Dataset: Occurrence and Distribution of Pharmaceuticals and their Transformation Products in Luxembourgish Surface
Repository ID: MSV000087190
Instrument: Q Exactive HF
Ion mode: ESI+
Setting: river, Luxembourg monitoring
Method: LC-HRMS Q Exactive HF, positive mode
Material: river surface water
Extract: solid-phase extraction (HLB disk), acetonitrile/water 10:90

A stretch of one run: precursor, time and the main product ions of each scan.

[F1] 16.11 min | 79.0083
61.011:34 62.019:9 62.990:4 63.998:100

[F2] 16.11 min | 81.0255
61.011:1 63.007:36 64.014:9 64.986:4 65.994:100 79.054:3

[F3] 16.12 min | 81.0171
61.011:1 63.007:21 64.014:5 64.986:2 65.994:58 79.054:2 81.017:100

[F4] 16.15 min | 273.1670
135.117:3 145.101:3 157.101:3 159.117:2 171.117:3 185.132:3 199.112:2 199.148:2 213.128:4 213.164:2 227.107:3 227.143:4 227.180:2 231.138:2 245.154:3 255.139:4 255.174:4 273.167:100

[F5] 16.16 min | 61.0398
61.011:45 61.040:19 61.065:100

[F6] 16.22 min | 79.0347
61.011:35 62.019:9 62.990:4 63.998:100

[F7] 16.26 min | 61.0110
61.011:43 61.040:19 61.065:100

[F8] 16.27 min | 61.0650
61.011:43 61.040:18 61.065:100

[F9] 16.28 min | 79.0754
61.011:34 62.019:8 62.990:4 63.998:100

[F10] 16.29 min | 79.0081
61.011:35 62.019:8 62.990:4 63.998:100

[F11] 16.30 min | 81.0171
61.011:1 63.007:21 64.014:5 64.986:2 65.994:58 79.054:3 81.017:100

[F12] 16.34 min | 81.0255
61.011:1 63.007:36 64.014:8 64.986:4 65.994:100 79.054:4

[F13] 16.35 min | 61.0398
61.011:44 61.040:19 61.065:100

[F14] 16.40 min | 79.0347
61.011:34 62.019:8 62.990:4 63.998:100

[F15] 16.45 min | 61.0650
61.011:41 61.040:18 61.065:100

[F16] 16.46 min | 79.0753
61.011:35 62.019:8 62.990:4 63.998:100

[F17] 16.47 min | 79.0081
61.011:33 62.019:9 62.990:4 63.998:100

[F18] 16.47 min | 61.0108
61.011:37 61.040:17 61.065:100

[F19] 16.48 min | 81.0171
61.011:1 63.007:21 64.014:5 64.986:2 65.994:61 79.054:2 81.017:100

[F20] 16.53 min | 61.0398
61.011:38 61.040:17 61.065:100

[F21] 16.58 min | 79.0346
61.011:35 62.019:8 62.990:4 63.998:100

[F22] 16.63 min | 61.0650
61.011:39 61.040:17 61.065:100

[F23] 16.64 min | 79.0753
61.011:35 62.019:8 62.990:4 63.998:100

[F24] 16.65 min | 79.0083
61.011:35 62.019:8 62.990:4 63.998:100

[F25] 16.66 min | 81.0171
61.011:1 63.007:21 64.014:5 64.986:2 65.994:57 79.054:2 81.017:100

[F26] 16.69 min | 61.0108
61.011:40 61.040:17 61.065:100

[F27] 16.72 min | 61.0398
61.011:46 61.040:17 61.065:100

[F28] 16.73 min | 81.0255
61.011:1 63.007:37 64.014:8 64.986:4 65.994:100 79.054:4

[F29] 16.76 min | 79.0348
61.011:35 62.019:8 62.990:4 63.998:100

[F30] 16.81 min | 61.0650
61.011:34 61.040:16 61.065:100

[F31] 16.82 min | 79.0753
61.011:34 62.019:9 62.990:3 63.998:100

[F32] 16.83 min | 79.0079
61.011:34 62.019:8 62.990:4 63.998:100

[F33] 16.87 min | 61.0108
61.011:41 61.040:17 61.065:100

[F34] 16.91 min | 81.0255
61.011:1 63.007:36 64.014:8 64.986:4 65.994:100 79.054:3

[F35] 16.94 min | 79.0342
61.011:35 62.019:8 62.990:3 63.998:100

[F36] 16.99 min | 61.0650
61.011:41 61.040:14 61.065:100

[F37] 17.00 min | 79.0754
61.011:35 62.019:8 62.990:4 63.998:100

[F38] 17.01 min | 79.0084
61.011:34 62.019:8 62.990:4 63.998:100

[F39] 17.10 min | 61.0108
61.011:29 61.040:13 61.065:100

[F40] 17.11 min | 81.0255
61.011:2 63.007:36 64.014:8 64.986:3 65.994:100 79.054:4

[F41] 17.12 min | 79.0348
61.011:33 62.019:8 62.990:3 63.998:100

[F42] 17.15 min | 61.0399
61.011:32 61.040:14 61.065:100

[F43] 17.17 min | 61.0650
61.011:37 61.040:14 61.065:100

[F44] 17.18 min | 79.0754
61.011:35 62.019:9 62.990:4 63.998:100

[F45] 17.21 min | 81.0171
61.011:1 63.007:22 64.014:5 64.986:2 65.994:60 79.054:2 81.017:100

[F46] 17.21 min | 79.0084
61.011:33 62.019:8 62.990:4 63.998:100

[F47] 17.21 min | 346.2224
78.046:30 87.101:29 94.120:30 95.086:35 134.072:45 137.035:31 174.100:33 177.135:29 211.104:35 272.825:35 282.193:36 294.261:30 328.192:100

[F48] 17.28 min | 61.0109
61.011:41 61.040:14 61.065:100

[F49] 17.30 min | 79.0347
61.011:35 62.019:8 62.990:4 63.998:100

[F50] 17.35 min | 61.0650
61.011:34 61.040:14 61.065:100

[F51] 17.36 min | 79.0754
61.011:35 62.019:8 62.990:4 63.998:100

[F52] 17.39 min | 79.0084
61.011:33 62.019:8 62.990:4 63.998:100

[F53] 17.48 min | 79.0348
61.011:34 62.019:8 62.990:4 63.998:100

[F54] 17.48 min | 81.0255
61.011:1 63.007:37 64.014:8 64.986:4 65.994:100 79.054:3

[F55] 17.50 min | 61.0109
61.011:30 61.040:13 61.065:100

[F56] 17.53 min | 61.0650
61.011:32 61.040:13 61.065:100

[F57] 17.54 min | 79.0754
61.011:34 62.019:8 62.990:3 63.998:100

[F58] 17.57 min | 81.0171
61.011:1 63.007:21 64.014:5 64.986:2 65.994:58 79.054:2 81.017:100

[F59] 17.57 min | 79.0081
61.011:34 62.019:9 62.990:4 63.998:100

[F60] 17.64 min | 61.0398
61.011:31 61.040:12 61.065:100

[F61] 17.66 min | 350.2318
109.118:1 133.105:1 171.120:2 179.128:1 180.099:1 194.115:12 208.095:13 208.131:2 222.110:1 236.126:1 244.132:1 259.157:1 296.019:1 332.221:2 332.851:1 350.230:100

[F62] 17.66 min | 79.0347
61.011:34 62.019:8 62.990:4 63.998:100

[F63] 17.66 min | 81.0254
61.011:1 63.007:36 64.014:8 64.986:4 65.994:100 79.054:3

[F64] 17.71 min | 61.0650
61.011:38 61.040:14 61.065:100

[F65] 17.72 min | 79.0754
61.011:34 62.019:8 62.990:4 63.998:100

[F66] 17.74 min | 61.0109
61.011:26 61.040:11 61.065:100

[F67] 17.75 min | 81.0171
61.011:1 63.007:21 64.014:5 64.986:2 65.994:59 79.054:2 81.017:100

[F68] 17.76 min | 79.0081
61.011:34 62.019:9 62.990:4 63.998:100

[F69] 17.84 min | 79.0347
61.011:34 62.019:9 62.990:4 63.998:100

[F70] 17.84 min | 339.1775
62.982:39 69.070:1 81.070:1 95.086:1 97.102:1 107.086:1 109.101:1 119.086:1 121.101:1 266.125:1 282.083:1 293.154:1 293.190:1 307.188:3 321.113:1 321.145:1 321.186:1 339.177:100

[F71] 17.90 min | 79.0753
61.011:34 62.019:9 62.990:3 63.998:100

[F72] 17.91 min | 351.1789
83.049:1 95.086:1 97.065:1 109.101:2 121.101:1 123.117:1 147.117:1 173.132:1 177.052:2 197.115:47 287.200:1 305.174:1 319.190:1 333.113:2 333.148:1 333.169:2 333.205:2 351.178:100

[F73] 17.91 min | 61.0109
61.011:31 61.040:12 61.065:100

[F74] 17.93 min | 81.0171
61.011:1 63.007:22 64.014:5 64.986:2 65.994:58 79.054:2 81.017:100
